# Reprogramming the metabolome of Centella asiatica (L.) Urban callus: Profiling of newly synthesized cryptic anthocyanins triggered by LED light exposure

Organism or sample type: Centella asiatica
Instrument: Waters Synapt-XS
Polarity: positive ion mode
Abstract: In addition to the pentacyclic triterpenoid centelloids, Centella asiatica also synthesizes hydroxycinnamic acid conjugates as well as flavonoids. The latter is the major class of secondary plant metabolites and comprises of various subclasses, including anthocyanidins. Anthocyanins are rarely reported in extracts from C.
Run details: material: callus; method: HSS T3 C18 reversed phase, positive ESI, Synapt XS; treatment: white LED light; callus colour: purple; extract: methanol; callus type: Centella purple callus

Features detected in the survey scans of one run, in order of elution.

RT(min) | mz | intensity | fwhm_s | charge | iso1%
18.78 | 187.141 | 2.1e2 | 8 | - | -
18.81 | 183.000 | 2.5e2 | 6 | - | -
18.82 | 280.119 | 2.6e2 | 3 | - | -
18.89 | 280.121 | 2.6e2 | 4 | - | -
18.91 | 280.115 | 3.2e2 | 1 | - | -
18.97 | 158.015 | 2.5e2 | 10 | - | -
18.97 | 280.123 | 3.8e2 | 2 | - | -
18.98 | 280.118 | 3.1e2 | 7 | - | -
19.08 | 186.969 | 2.4e2 | 2 | - | -
19.09 | 187.141 | 2.2e2 | 7 | - | -
19.09 | 354.312 | 2.2e2 | 6 | - | -
19.10 | 158.014 | 2.6e2 | 11 | - | -
19.16 | 191.007 | 2.8e2 | 6 | - | -
19.17 | 187.140 | 2.3e2 | 2 | - | -
19.18 | 171.162 | 3.6e2 | 40 | - | -
19.21 | 187.141 | 2.3e2 | 4 | - | -
19.24 | 280.117 | 2.9e2 | 4 | - | -
19.25 | 224.147 | 3.0e2 | 3 | - | -
19.25 | 191.008 | 3.1e2 | 6 | - | -
19.26 | 224.144 | 4.0e2 | 5 | - | -
19.28 | 280.113 | 2.3e2 | 2 | - | -
19.29 | 187.141 | 2.3e2 | 2 | - | -
19.29 | 224.141 | 4.0e2 | 3 | - | -
19.30 | 191.008 | 2.9e2 | 6 | - | -
19.31 | 280.122 | 2.1e2 | 2 | - | -
19.33 | 279.183 | 2.2e2 | 7 | - | -
19.34 | 354.311 | 2.4e2 | 3 | - | -
19.36 | 187.139 | 2.6e2 | 5 | - | -
19.37 | 224.144 | 4.0e2 | 19 | - | -
19.39 | 280.118 | 2.7e2 | 3 | - | -
19.43 | 194.133 | 2.3e2 | 5 | - | -
19.44 | 191.008 | 2.4e2 | 11 | - | -
19.45 | 280.117 | 3.7e2 | 6 | - | -
19.47 | 194.131 | 3.0e2 | 3 | - | -
19.48 | 194.132 | 2.9e2 | 6 | - | -
19.49 | 187.141 | 2.7e2 | 10 | - | -
19.49 | 171.162 | 3.6e2 | 26 | - | -
19.52 | 191.005 | 2.2e2 | 1 | - | -
19.53 | 279.183 | 2.1e2 | 3 | - | -
19.57 | 280.113 | 2.6e2 | 1 | - | -
19.57 | 191.005 | 2.4e2 | 4 | - | -
19.59 | 200.004 | 5.1e2 | 24 | - | -
19.60 | 194.132 | 2.5e2 | 6 | - | -
19.64 | 224.147 | 2.9e2 | 2 | - | -
19.65 | 280.120 | 2.9e2 | 2 | - | -
19.68 | 191.010 | 3.1e2 | 2 | - | -
19.71 | 247.186 | 2.7e2 | 2 | - | -
19.72 | 194.133 | 2.4e2 | 6 | - | -
19.78 | 224.146 | 3.6e2 | 9 | - | -
19.80 | 247.185 | 2.8e2 | 6 | - | -
19.81 | 182.999 | 2.4e2 | 2 | - | -
19.81 | 158.108 | 2.3e2 | 2 | - | -
19.83 | 187.141 | 2.5e2 | 10 | - | -
19.84 | 171.162 | 4.7e2 | 9 | - | -
19.84 | 247.188 | 2.1e2 | 3 | - | -
19.84 | 224.147 | 2.8e2 | 3 | - | -
19.91 | 280.112 | 2.7e2 | 2 | - | -
19.91 | 279.178 | 2.2e2 | 2 | - | -
19.92 | 194.132 | 2.4e2 | 9 | - | -
19.93 | 224.147 | 3.4e2 | 4 | - | -
